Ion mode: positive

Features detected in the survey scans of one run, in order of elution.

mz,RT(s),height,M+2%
298.995,22,3.0e4,-
276.157,22,1.3e4,-
126.022,22,1.1e4,-
489.118,22,1.1e4,-
102.055,22,1.0e4,-
336.951,22,8.5e3,-
467.975,22,8.5e3,-
113.071,22,7.6e3,-
313.053,22,7.1e3,-
115.086,22,4.3e3,-
221.187,22,4.2e3,-
324.048,22,1.4e4,-
365.107,22,9.8e3,-
381.082,22,9.7e3,-
340.022,22,9.6e3,-
362.007,22,5.9e3,-
344.087,22,4.4e3,-
114.066,22,1.5e4,-
264.118,22,1.3e4,-
129.066,22,7.4e3,-
204.152,23,4.2e4,-
332.097,23,1.4e4,-
138.055,23,8.8e3,-
158.130,23,7.9e3,-
370.071,23,7.0e3,-
205.082,23,5.8e3,-
260.172,23,5.3e3,-
320.232,23,5.3e3,-
260.053,23,4.5e3,-
317.195,23,2.0e4,-
102.091,23,1.8e4,-
689.217,23,1.7e4,-
705.191,23,1.3e4,13
244.082,23,1.2e4,-
274.093,23,9.8e3,-
228.981,23,5.9e3,-
422.111,23,4.5e3,-
174.113,23,2.4e4,-
230.097,23,1.5e4,-
546.303,23,1.4e4,-
369.252,23,1.1e4,-
345.216,23,9.4e3,-
440.168,23,8.4e3,-
263.088,23,6.8e3,-
432.243,23,6.5e3,-
228.978,23,5.4e3,-
403.088,23,4.9e3,-
363.190,24,4.5e4,-
188.127,24,4.4e4,-
160.134,24,3.9e4,-
374.216,24,3.1e4,-
361.186,24,2.9e4,-
360.225,24,2.2e4,-
194.049,24,1.7e4,-
176.124,24,1.7e4,-
136.062,24,1.4e4,-
348.072,24,1.4e4,-
375.221,24,1.3e4,-
428.290,24,1.1e4,-
431.241,24,1.1e4,-
346.042,24,1.0e4,-
112.050,24,9.2e3,-
362.013,24,9.1e3,-
443.193,24,8.1e3,-
228.081,24,7.5e3,-
488.262,24,7.2e3,-
461.272,24,6.9e3,-
273.657,24,6.7e3,-
541.301,24,6.5e3,-
388.229,24,6.4e3,-
303.205,24,6.2e3,-
329.195,24,5.8e3,-
314.087,24,5.8e3,-
390.236,24,5.7e3,-
331.207,24,5.5e3,-
271.154,24,5.5e3,-
258.146,24,5.5e3,-
187.109,24,5.2e3,-
430.241,24,5.2e3,-
173.092,24,5.1e3,-
123.054,24,4.9e3,-
272.173,24,4.9e3,-
459.188,24,4.8e3,-
245.115,24,4.7e3,-
369.093,24,4.6e3,-
357.250,24,4.6e3,-
330.061,24,4.4e3,-
419.077,24,4.4e3,-
530.307,24,4.3e3,-
343.210,24,4.2e3,-
327.070,24,3.4e4,-
158.027,24,2.6e4,-
172.134,24,2.1e4,-
139.050,24,1.3e4,-
277.103,24,1.1e4,-
216.032,24,6.6e3,-
231.098,24,4.5e3,-
405.209,24,1.0e4,-
192.032,24,5.0e3,-
136.932,25,1.6e4,-
